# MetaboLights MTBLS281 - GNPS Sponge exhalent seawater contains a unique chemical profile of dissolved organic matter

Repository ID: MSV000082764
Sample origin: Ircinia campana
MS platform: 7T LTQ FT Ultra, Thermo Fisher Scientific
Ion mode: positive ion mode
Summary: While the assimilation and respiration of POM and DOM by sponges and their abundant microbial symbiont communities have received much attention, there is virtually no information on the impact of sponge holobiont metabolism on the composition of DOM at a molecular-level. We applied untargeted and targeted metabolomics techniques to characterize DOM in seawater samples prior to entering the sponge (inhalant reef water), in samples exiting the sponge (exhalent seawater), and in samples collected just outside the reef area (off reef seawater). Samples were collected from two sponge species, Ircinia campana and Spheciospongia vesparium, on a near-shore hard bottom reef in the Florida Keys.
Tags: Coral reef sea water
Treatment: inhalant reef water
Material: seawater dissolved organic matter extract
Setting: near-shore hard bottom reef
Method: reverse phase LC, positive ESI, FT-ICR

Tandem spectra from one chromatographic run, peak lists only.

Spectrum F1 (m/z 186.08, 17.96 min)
Product m/z:
59.9113 116.0704 126.0145 127.0515 130.1233 138.0288 139.9982 144.0303 167.9852
abundance:
5.22 4.40 32.03 4.32 4.38 11.08 6.65 31.37 100.00

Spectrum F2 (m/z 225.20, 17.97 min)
Product m/z:
100.0011 109.1088 143.0575 151.1272 165.0221 169.1674 179.0782 181.0244 182.9698 183.9727 189.0627 196.9715 207.1815 208.0259 210.1396
abundance:
100.00 5.28 6.65 4.77 10.77 4.75 11.41 10.45 18.93 5.70 6.73 14.26 65.33 17.48 6.41

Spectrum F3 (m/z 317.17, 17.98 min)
Product m/z:
175.0932 253.2286 257.1515 259.0999 271.1476 273.1956 275.0868 281.0841 287.1390 299.0859 317.1660
abundance:
5.05 6.34 10.72 4.25 11.40 6.08 5.48 11.87 4.57 100.00 9.27

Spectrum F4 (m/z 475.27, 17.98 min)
Product m/z:
329.1436 347.2245 410.9952 413.1258 415.2385 417.1855 419.0979 421.3334 428.4334 429.1768 430.2265 431.2244 439.1466 440.3693 444.9754 456.2507 457.1694 458.2339
abundance:
4.11 6.68 8.67 4.63 4.75 4.01 4.54 5.92 4.63 8.81 8.03 10.35 18.41 4.95 8.53 24.01 100.00 5.24

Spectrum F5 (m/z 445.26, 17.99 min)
Product m/z:
299.1460 317.3275 363.1608 381.2350 382.9797 385.3408 397.1168 399.1842 400.1012 401.2162 402.1797 409.0959 413.2336 415.0435 426.2593 427.1776
abundance:
4.21 6.57 4.74 9.33 4.27 4.25 7.39 20.13 12.54 7.17 4.40 23.83 4.26 10.03 4.49 100.00

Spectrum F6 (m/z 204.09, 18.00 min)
Product m/z:
125.9538 137.9462 144.1105 158.2071 167.9852 176.1369 186.0841 187.0753
abundance:
69.87 10.62 9.50 6.26 36.40 9.38 100.00 5.04

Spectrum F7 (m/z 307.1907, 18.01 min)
Product m/z:
247.0116 261.0523 262.0472 263.0722 271.2433 279.1457 289.0437 290.0766
abundance:
5.35 17.54 4.07 6.13 12.88 9.12 100.00 6.39

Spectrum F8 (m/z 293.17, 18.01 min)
Product m/z:
219.1545 220.2323 229.0820 231.0587 233.0751 247.0810 249.1011 257.0762 263.1843 265.1177 275.0602 276.0478
abundance:
11.85 6.60 5.58 4.95 5.88 13.82 4.09 7.50 4.99 7.80 100.00 4.94

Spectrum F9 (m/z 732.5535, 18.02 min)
Product m/z:
221.1733 346.8614 380.3934 442.0813 539.3987 544.2346 547.0807 556.1708 605.1172 630.8915 655.0569 670.3148 679.2145 684.1478 686.7704 688.3382 696.1221 696.9960 701.8624 702.5133 713.6494 714.3470
abundance:
7.19 7.39 10.94 9.95 7.26 9.75 9.08 10.06 7.94 6.92 11.03 14.18 11.73 6.81 8.03 11.13 59.96 12.68 7.52 13.89 16.64 100.00

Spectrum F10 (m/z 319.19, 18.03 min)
Product m/z:
245.1150 255.2114 257.0536 259.0821 263.1259 273.0735 275.1175 277.0904 283.0730 291.1143 301.1473
abundance:
4.62 5.59 4.68 6.67 4.80 20.63 7.37 5.24 17.54 7.91 100.00

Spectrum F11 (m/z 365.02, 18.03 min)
Product m/z:
106.9627 124.9733 220.0035 236.9584 248.1229 301.1808 304.9533 306.8951 319.2212 320.2097 322.8464 328.1367 329.1012 335.3996 346.2304 347.0793 347.9766
abundance:
4.46 18.90 10.17 7.86 19.69 6.45 5.44 15.93 18.04 4.61 16.63 5.70 9.98 4.68 28.86 100.00 4.77

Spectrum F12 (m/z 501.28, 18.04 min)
Product m/z:
296.2975 373.0594 409.1461 455.4770 457.2536 465.1042 471.3087 473.0146 483.1792 484.0775
abundance:
4.08 8.65 4.05 4.19 14.07 35.52 5.72 5.37 100.00 9.79
